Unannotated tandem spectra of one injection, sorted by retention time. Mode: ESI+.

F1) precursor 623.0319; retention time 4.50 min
623.0314=86 558.0151=34 541.0065=9 540.0042=100 477.9854=39 475.9896=23 457.9816=6 455.9828=20 415.9669=14 413.9706=15 393.9641=23 351.9506=9 331.9441=12 289.9318=9

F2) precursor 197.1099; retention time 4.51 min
197.1100=22 180.0825=6 169.1141=22 155.0555=4 154.0510=100 153.0430=23 141.1142=11 137.0462=4 124.0861=39 100.0461=7 99.0342=4 98.0304=46 72.0468=6 70.0318=31

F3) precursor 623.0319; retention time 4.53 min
623.0317=84 558.0146=32 541.0070=8 540.0035=100 477.9857=37 475.9895=23 457.9787=7 455.9824=22 415.9661=16 413.9701=17 393.9638=24 351.9513=10 331.9444=14 289.9309=8

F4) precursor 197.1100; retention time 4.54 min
197.1113=32 180.0815=5 169.1125=37 154.0511=100 153.0444=15 141.1150=8 126.0543=10 124.0859=56 121.0127=6 109.0572=5 100.0473=10 98.0307=47 72.0482=14 70.0307=30

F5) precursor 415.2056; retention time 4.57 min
167.0045=2 148.9891=2 136.0585=3 135.0558=15 133.0402=2 129.0765=2 120.0627=13 119.0589=100 117.0425=4 108.0609=2 107.0571=10 103.0239=2 99.0137=1 91.0252=5

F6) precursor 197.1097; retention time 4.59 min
197.1096=48 169.1118=39 154.0514=100 153.0416=27 141.1132=15 137.0477=9 130.9766=9 124.0861=45 121.0021=19 100.0456=12 98.0303=59 95.0191=19 72.0476=10 70.0319=36

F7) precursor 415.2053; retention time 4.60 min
246.9707=5 226.1406=7 167.0016=6 135.0563=10 133.0392=7 130.9748=9 129.0752=10 120.0608=17 119.0590=100 110.0443=6 107.0577=11 91.0227=5 84.0504=8 70.0314=5

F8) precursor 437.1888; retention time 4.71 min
437.1866=100 303.1100=7 245.1133=6 229.1407=8 227.0894=5 217.1144=7 211.1243=7 197.1104=8 136.0508=6 129.0777=12 120.0553=11 112.0009=6 110.0442=6 86.0647=6

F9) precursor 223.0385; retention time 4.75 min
214.9692=10 210.9905=8 208.9940=100 208.0156=19 207.0138=92 191.9799=18 190.9823=84 169.0156=11 151.0029=11 148.9963=7 130.9775=36 118.9709=9 98.9462=10 73.0135=10

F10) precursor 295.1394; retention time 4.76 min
295.1375=8 284.0180=14 283.0167=100 281.0407=38 267.9862=6 266.9850=71 266.0081=8 265.0072=45 248.9767=15 227.0069=10 225.0271=43 130.9754=7 121.0066=8 91.0266=8

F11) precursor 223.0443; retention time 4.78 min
210.9916=16 209.9977=26 208.9926=100 208.0149=14 207.0145=94 192.9799=12 190.9810=100 189.0037=10 186.9737=9 170.9938=9 169.0104=13 151.0023=16 148.9920=9 130.9772=15

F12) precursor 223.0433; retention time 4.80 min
210.9912=11 209.9937=12 208.9938=100 208.0197=10 207.0141=58 194.9772=9 191.9787=9 190.9823=79 189.0026=7 178.9427=7 148.9898=20 132.9365=8 130.9774=18 98.9462=23

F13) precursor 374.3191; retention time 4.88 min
374.3169=3 256.2202=19 255.2181=100 223.0336=6 167.0021=4 148.9893=8 130.9774=11 120.0550=2 112.9653=2 110.0436=2 95.0557=3 95.0165=1 76.9709=1

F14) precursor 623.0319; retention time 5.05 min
623.0317=86 558.0145=34 541.0056=10 540.0039=100 477.9854=39 475.9897=25 457.9801=7 455.9828=23 415.9672=14 413.9709=15 393.9634=25 351.9517=10 331.9435=14 289.9321=7

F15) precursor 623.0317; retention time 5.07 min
623.0313=80 558.0153=32 541.0069=9 540.0041=100 477.9854=40 475.9891=23 457.9784=6 455.9834=21 415.9657=13 413.9711=14 393.9636=24 351.9506=9 331.9442=13 289.9314=7

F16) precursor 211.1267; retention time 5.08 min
211.1266=70 209.1122=16 194.0967=7 183.1285=34 155.1315=8 154.0514=100 153.0439=15 138.1029=96 127.0600=16 114.0644=32 98.0310=86 92.9918=7 86.0657=20 70.0315=74

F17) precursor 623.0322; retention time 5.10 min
623.0316=83 558.0156=35 541.0067=9 540.0037=100 477.9855=38 475.9898=24 457.9798=7 455.9822=20 415.9664=13 413.9705=17 393.9639=26 351.9525=10 331.9451=13 289.9302=8

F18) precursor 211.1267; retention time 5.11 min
211.1260=49 183.1288=36 155.1322=14 154.0512=100 153.0437=13 150.0445=13 138.1031=75 130.9776=8 114.0644=48 110.0302=10 98.0307=78 86.0654=35 72.0119=8 70.0319=62

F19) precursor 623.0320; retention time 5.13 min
623.0311=81 558.0150=33 541.0075=9 540.0037=100 477.9860=37 475.9898=24 457.9805=6 455.9829=22 415.9661=14 413.9705=15 393.9629=23 351.9513=8 331.9444=12 289.9315=8

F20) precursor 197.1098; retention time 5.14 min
197.1100=31 195.0936=4 180.0803=3 169.1111=12 155.0547=4 154.0508=100 153.0425=12 152.0891=5 141.1160=9 124.0859=43 100.0473=8 98.0310=41 72.0470=7 70.0320=31

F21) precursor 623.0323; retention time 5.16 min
623.0323=84 558.0154=32 541.0070=8 540.0044=100 477.9857=39 475.9896=23 457.9789=7 455.9830=20 415.9667=16 413.9715=16 393.9641=22 351.9507=9 331.9448=12 289.9311=8

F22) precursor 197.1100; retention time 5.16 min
197.1089=43 180.0812=12 169.1128=25 155.0560=7 154.0508=100 153.0434=31 141.1141=10 125.0870=6 124.0864=39 100.0488=9 98.0304=49 92.9897=6 72.0479=22 70.0317=48

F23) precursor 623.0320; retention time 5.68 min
623.0318=84 558.0140=31 541.0062=9 540.0039=100 477.9857=36 475.9895=23 457.9789=6 455.9825=18 415.9652=12 413.9712=14 393.9638=23 351.9515=8 331.9435=12 289.9319=7

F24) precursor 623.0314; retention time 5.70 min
623.0316=85 558.0148=32 541.0056=9 540.0043=100 477.9853=42 475.9896=22 457.9789=6 455.9836=20 415.9663=14 413.9707=15 393.9644=23 351.9517=9 331.9438=15 289.9297=8

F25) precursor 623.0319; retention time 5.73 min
623.0313=84 558.0151=32 541.0061=9 540.0040=100 477.9856=41 475.9890=25 457.9798=8 455.9834=20 415.9669=14 413.9714=14 393.9639=24 351.9510=9 331.9446=15 289.9315=9

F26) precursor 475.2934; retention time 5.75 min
419.2333=2 365.1722=3 364.1669=21 363.1632=60 309.0989=2 308.1014=20 307.0976=69 269.0441=4 252.0341=14 251.0319=100 129.0748=3

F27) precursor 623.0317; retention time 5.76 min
623.0315=85 558.0151=31 541.0065=8 540.0040=100 477.9847=39 475.9901=22 457.9786=6 455.9826=20 415.9662=13 413.9698=13 393.9632=23 351.9515=9 331.9442=12 289.9305=7

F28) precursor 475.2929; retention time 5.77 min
473.3113=4 419.2202=5 364.1643=21 363.1638=71 325.1035=5 309.1058=4 308.1035=25 307.0983=74 299.0508=10 252.0355=17 251.0329=100 225.0274=4 223.0455=9

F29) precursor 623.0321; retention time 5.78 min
623.0318=88 558.0154=34 541.0078=10 540.0045=100 477.9860=36 475.9895=24 457.9783=5 455.9826=19 415.9669=14 413.9706=16 393.9639=24 351.9510=7 331.9441=11 289.9315=8

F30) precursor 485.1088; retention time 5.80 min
485.1086=100 222.0974=8

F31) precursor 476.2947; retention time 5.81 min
476.2937=96 474.2781=23 420.2286=4 418.2125=5 364.1677=13 363.1635=52 309.1042=4 308.1010=11 307.0981=88 299.0510=4 281.0369=3 252.0349=10 251.0317=100 225.0261=3

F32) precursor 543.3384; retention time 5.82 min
543.3372=54 541.3187=2 487.2761=7 409.2393=3 408.2371=27 407.2336=100 396.2484=5 322.1729=6 321.1671=4 279.1477=3 265.1103=2 256.2485=2 232.1155=3 151.0524=2

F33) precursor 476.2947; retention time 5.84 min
476.2941=100 474.2774=34 421.2330=2 420.2297=7 419.2265=3 418.2134=5 364.1657=6 363.1638=33 308.1022=7 307.0979=48 305.1614=2 269.0455=2 252.0351=6 251.0324=59

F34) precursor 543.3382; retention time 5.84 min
543.3376=37 541.3188=3 487.2722=5 409.2434=5 408.2381=28 407.2334=100 396.2524=2 360.2069=2 322.1739=5 321.1667=3 279.1483=2 256.2494=2 233.1179=2 232.1138=2

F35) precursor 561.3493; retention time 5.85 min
561.3481=100 559.5307=2 559.3835=4 534.3301=2 506.2970=3 505.2793=7 417.2228=2 389.2418=4 361.1711=5 333.1756=3 263.1236=2 236.1114=4

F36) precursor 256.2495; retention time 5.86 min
256.2492=100 186.1660=4 158.1309=3 130.9780=2 130.0964=2 116.0811=3 102.0626=15 88.0452=11 69.0349=1

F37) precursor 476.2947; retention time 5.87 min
476.2934=100 474.2788=36 421.2303=3 420.2310=10 419.2261=2 418.2148=5 364.1673=8 363.1632=46 309.1028=2 308.1037=9 307.0974=67 252.0371=6 251.0323=69 147.0920=1

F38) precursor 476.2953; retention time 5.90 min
476.2977=15 474.2800=26 420.2362=3 419.2298=4 418.2214=4 364.1645=12 363.1637=59 308.1017=18 307.0979=89 253.0380=2 252.0337=10 251.0320=100 174.9942=4 147.0948=3

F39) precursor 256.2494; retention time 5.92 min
256.2489=100 144.1136=5 130.9784=4 130.0969=4 116.0806=5 102.0624=10 88.0450=8 74.0275=3

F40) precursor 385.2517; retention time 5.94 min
383.2652=7 255.1081=5 199.0433=5 182.0302=11 181.0298=100 171.0437=10 153.0312=61 137.0344=9 135.0214=10 125.0341=15 110.0412=8 109.0371=82 107.0215=12 79.0215=8

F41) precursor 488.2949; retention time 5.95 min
488.2942=100 435.2561=1 434.2448=2 433.2343=3 432.2282=10 376.1667=1 358.1559=1 267.0312=1 264.1051=1 211.1261=1

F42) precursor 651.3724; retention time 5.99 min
651.3721=100 648.3771=1 596.3141=3 595.3099=5 521.2387=1 509.2709=1 407.2257=1 353.2544=1 279.1391=1 267.1056=1

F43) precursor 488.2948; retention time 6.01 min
488.2914=100 486.1008=10 443.2417=9 434.2477=13 379.1489=18 323.0959=12 311.2832=13 264.1132=10 171.0408=12 149.0700=10

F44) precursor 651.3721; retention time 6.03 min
651.3723=100 649.3461=1 596.3225=2 595.3101=8 521.2290=1 449.2622=2 395.2034=1 279.1472=2 268.1118=1 267.1050=3 119.0584=1

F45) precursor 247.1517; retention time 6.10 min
189.0928=4 165.0927=12 154.0507=24 153.0444=6 148.0639=20 124.0610=100 120.0555=18 107.0319=7 98.0311=6

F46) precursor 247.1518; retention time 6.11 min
165.0896=13 154.0513=28 153.0425=11 148.0644=19 124.0612=100 120.0543=27 103.0264=8 98.0285=5 70.0299=6

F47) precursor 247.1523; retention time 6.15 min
172.0895=11 165.0933=6 154.0513=24 148.0634=18 124.0616=100 121.0575=5 120.0540=28 107.0309=5 103.0276=5 98.0313=11 70.0324=8

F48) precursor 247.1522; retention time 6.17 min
189.0942=7 172.0905=7 165.0920=7 154.0517=33 153.0457=6 148.0625=20 125.0650=5 124.0617=100 121.0594=5 120.0547=32 107.0345=10 103.0231=6 98.0309=12

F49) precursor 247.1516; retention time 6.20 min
189.0945=4 172.0959=5 165.0927=8 154.0516=16 149.0645=3 148.0639=30 125.0622=6 124.0608=100 120.0539=20 107.0328=4 103.0266=4 98.0306=8 70.0310=7

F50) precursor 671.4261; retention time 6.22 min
671.4236=100 669.4092=5 615.3640=4 535.3238=2 450.2619=2 409.2375=2 408.2390=12 407.2333=61 362.2092=3 361.2101=11 360.2051=61 351.1653=2 279.1422=3 151.0525=2

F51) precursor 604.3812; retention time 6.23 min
604.3812=100 602.3629=15 550.3274=1 549.3192=4 548.3176=8 547.2971=1 546.3091=1 474.2405=1

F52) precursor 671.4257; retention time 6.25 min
671.4249=100 615.3565=3 535.3239=4 524.3369=2 450.2646=5 449.2581=2 409.2386=2 408.2386=15 407.2348=88 375.1840=4 362.2147=3 361.2101=17 360.2074=77 151.0493=2

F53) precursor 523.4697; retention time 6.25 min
523.4681=13 521.3063=100 467.2640=5 466.2504=2 465.2397=10 137.1067=5 123.0922=3 109.0733=5 95.0561=4 85.0721=3

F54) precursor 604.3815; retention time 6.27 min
604.3813=100 602.3655=29 550.3257=1 549.3223=3 548.3176=9 547.3047=1 546.3034=4 492.2556=1 474.2439=1

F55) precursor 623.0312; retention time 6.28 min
623.0315=94 621.3574=6 558.0161=31 541.0062=9 540.0039=100 477.9855=38 475.9896=20 457.9785=7 455.9826=18 415.9659=11 413.9699=15 393.9632=20 351.9509=9 331.9450=10

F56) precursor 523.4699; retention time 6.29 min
523.4645=17 521.3066=100 467.2482=4 466.2488=5 465.2396=24 409.1835=6 207.1937=4 137.1096=3 123.0905=4 111.0892=6 97.0714=3 95.0553=7 85.0696=6 81.0367=4

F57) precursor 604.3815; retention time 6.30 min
604.3818=100 602.3667=39 549.3201=3 548.3176=9 547.3040=1 546.3027=5 528.2925=1 492.2490=1 490.2408=1 474.2429=1 472.2255=1 428.2384=1

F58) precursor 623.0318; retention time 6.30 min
623.0311=92 558.0152=31 541.0073=10 540.0039=100 477.9853=37 475.9890=24 457.9785=6 455.9831=19 415.9662=13 413.9707=14 393.9635=22 351.9514=10 331.9438=9 289.9308=7

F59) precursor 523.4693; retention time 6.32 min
523.4708=34 521.4537=6 521.3055=100 466.2435=6 465.2432=17 123.0890=7 109.0725=12 95.0550=17 81.0382=8

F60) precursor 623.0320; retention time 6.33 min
623.0316=93 558.0147=36 541.0069=11 540.0041=100 477.9854=38 475.9893=22 457.9777=7 455.9836=18 415.9672=14 413.9702=13 393.9637=24 351.9509=9 331.9442=12 289.9306=7

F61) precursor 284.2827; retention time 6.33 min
284.2820=100 282.2082=2 186.1672=2 172.1432=3 144.1136=7 130.0961=3 116.0804=4 114.0638=4 102.0642=12 95.0557=4 88.0448=9

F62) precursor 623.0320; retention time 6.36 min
623.0324=89 558.0154=33 541.0060=8 540.0042=100 477.9855=36 475.9892=21 457.9782=5 455.9836=19 415.9664=11 413.9712=14 393.9640=20 351.9515=8 331.9441=10 289.9312=6

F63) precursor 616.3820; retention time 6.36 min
616.3818=100 562.3368=2 561.3218=4 560.3177=10 558.0139=4 540.0049=12 477.9842=5 475.9892=3 455.9832=3 415.9680=1 413.9685=2 393.9636=3 351.9523=1 331.9439=2

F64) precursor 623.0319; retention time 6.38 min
623.0318=92 558.0154=33 541.0068=10 540.0043=100 477.9853=35 475.9895=22 457.9795=6 455.9832=20 415.9662=14 413.9710=15 393.9633=21 351.9514=8 331.9451=10 289.9312=6

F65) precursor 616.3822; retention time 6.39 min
616.3816=100 562.3339=2 561.3187=4 560.3166=9 558.0162=5 540.0042=17 477.9863=8 475.9886=4 455.9845=4 415.9641=3 413.9704=3 393.9643=5 331.9428=3 289.9305=2

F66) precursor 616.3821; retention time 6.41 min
616.3816=100 562.3324=5 560.3186=13 558.0133=23 540.0037=59 477.9863=30 475.9906=14 455.9818=14 415.9655=12 413.9723=12 393.9642=17 351.9489=8 331.9453=12 289.9308=8

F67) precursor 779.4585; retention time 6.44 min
779.4596=100 725.4366=1 724.3952=2 723.3969=4 524.4808=1 523.4735=3

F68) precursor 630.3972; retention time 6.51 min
630.3998=100 574.3361=10 371.0887=8 360.0224=6 357.0572=5 356.0653=7 355.0635=21 301.0521=5 299.0518=13 284.9925=14 225.0333=8 223.0474=21 73.0156=5

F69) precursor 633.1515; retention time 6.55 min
633.1486=100 373.0882=8 358.0580=7 357.0594=22 356.0624=10 355.0613=17 301.0481=9 299.0499=13 286.9943=8 284.9969=7 282.0392=5 226.0263=5 225.0265=7 223.0474=9

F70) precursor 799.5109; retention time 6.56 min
799.5115=100 739.4504=6 664.4161=6 663.4078=22 578.3516=3 523.4647=3 489.2957=5 488.2944=24 408.2380=6 407.2343=29 360.2052=4 279.1441=14 198.9590=4 151.0510=3

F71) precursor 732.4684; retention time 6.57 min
732.4683=100 730.4532=24 729.4757=1 677.4036=2 676.4060=5 675.4027=1 674.3853=2 602.3241=1 535.4724=1 279.1458=1 194.9844=5 105.0425=1

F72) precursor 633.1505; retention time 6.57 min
633.1490=100 361.0172=11 358.0584=7 357.0604=25 356.0638=16 355.0611=13 301.0472=11 299.0500=6 286.9952=10 285.9968=5 284.9981=11 225.0273=9 224.0496=5 223.0475=11

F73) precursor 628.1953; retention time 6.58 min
371.0931=20 359.0183=28 357.0590=23 356.0617=47 355.0613=100 301.0476=13 300.0507=15 299.0508=70 285.9980=16 284.9972=63 281.0378=19 225.0267=42 224.0495=16 223.0475=52

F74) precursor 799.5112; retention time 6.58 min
799.5120=100 739.4538=4 665.4092=3 664.4130=6 663.4080=16 577.3479=4 489.3005=7 488.2947=32 409.2452=2 408.2373=8 407.2349=42 279.1435=10 219.1040=2 151.0496=4

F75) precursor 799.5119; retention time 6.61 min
799.5123=100 739.4518=7 664.4075=5 663.4090=14 578.3543=7 577.3467=7 504.2735=5 489.2972=11 488.2946=40 408.2376=10 407.2332=58 279.1428=8 219.1077=5 151.0498=7

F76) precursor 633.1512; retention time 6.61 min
633.1504=100 361.0211=9 358.0640=11 357.0597=25 356.0640=11 355.0583=15 301.0502=13 299.0512=19 286.9961=13 286.1313=9 284.9982=16 227.0254=10 225.0360=10 223.0482=14

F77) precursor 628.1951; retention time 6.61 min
625.0327=18 360.0228=16 359.0175=39 357.0600=29 356.0635=39 355.0616=100 300.0508=20 299.0500=77 285.9980=15 284.9962=55 281.0355=19 277.1304=14 225.0282=34 223.0481=63

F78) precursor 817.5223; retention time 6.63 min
817.5233=100 815.5383=1 814.5300=3 813.5140=1 762.4880=1 761.4706=3 651.4111=1 646.4220=1 645.4040=2 523.4758=1 504.2668=1

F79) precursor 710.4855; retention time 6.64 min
535.4719=25 523.4623=34 394.1430=21 386.1894=40 376.1310=100 374.1153=52 358.1924=23 348.1356=41 330.1249=74 328.1081=27 314.1275=22 302.1271=65 286.1314=26 284.1153=72

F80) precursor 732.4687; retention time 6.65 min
732.4678=100 730.4527=51 677.4089=2 676.4028=8 675.3899=1 674.3879=3 656.3752=1 620.3375=1 602.3280=1 600.3205=1 279.1407=1 194.9850=2

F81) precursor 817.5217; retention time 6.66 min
817.5229=100 815.5247=2 814.5322=3 761.4527=2 673.4089=1 651.4139=2 407.2347=2

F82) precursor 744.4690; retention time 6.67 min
744.4681=100 741.4597=1 691.4194=1 690.4128=1 689.4094=2 688.4018=4 632.3423=1 614.3271=1 194.9840=1

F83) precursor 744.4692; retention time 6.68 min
744.4687=100 741.4628=1 690.4095=1 689.4091=2 688.4056=5 632.3415=1 614.3322=1 344.1434=1 194.9834=2

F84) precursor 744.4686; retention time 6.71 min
744.4685=100 690.4135=1 689.4064=3 688.4046=6 632.3404=1 614.3325=1 194.9835=1

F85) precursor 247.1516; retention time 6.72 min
172.0905=5 165.0921=14 154.0498=9 153.0426=3 148.0630=26 125.0623=9 124.0610=100 120.0548=14 107.0341=4 103.0248=4 98.0323=4 83.0301=4

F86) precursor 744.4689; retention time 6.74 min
744.4683=100 741.4662=1 690.4164=2 689.4127=2 688.4034=5 632.3422=1 622.0274=1 549.4890=1 194.9840=1

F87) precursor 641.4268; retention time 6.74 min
391.2036=29 317.1278=100 307.0698=64 289.1317=97 279.0731=43 275.1151=36 263.0774=55 261.0625=61 235.0801=30 233.0652=68 219.0485=45 217.0694=30 215.0529=87 187.0562=42

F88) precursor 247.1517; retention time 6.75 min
245.1086=2 165.0906=5 154.0520=8 148.0644=23 125.0643=5 124.0612=100 120.0537=12 107.0322=4 98.0300=3 83.0293=3 70.0327=2

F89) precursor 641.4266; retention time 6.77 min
391.2041=41 363.2082=30 317.1277=78 307.0695=57 289.1315=100 279.0735=44 263.0778=44 261.0609=57 243.0507=32 235.0811=32 233.0656=61 219.0486=33 215.0528=95 187.0565=35

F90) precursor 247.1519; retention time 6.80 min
165.0919=7 154.0528=10 148.0628=26 125.0637=8 124.0607=100 120.0546=13 107.0325=15 98.0309=3 70.0318=2

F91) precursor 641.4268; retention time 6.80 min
638.4277=18 391.2029=19 363.2067=22 317.1266=69 307.0719=29 289.1312=100 275.1145=22 263.0767=25 261.0633=28 243.0507=20 235.0799=25 233.0652=53 215.0527=75 187.0573=27

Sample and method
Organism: Staphylococcus sp.
MS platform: impact HD
This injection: extract: SPE HLB, 100% MeOH elution; material: culture extract of skin isolate; setting: human skin isolate; medium: TSB
Title: Human Skin Microbiome Isolates
Repository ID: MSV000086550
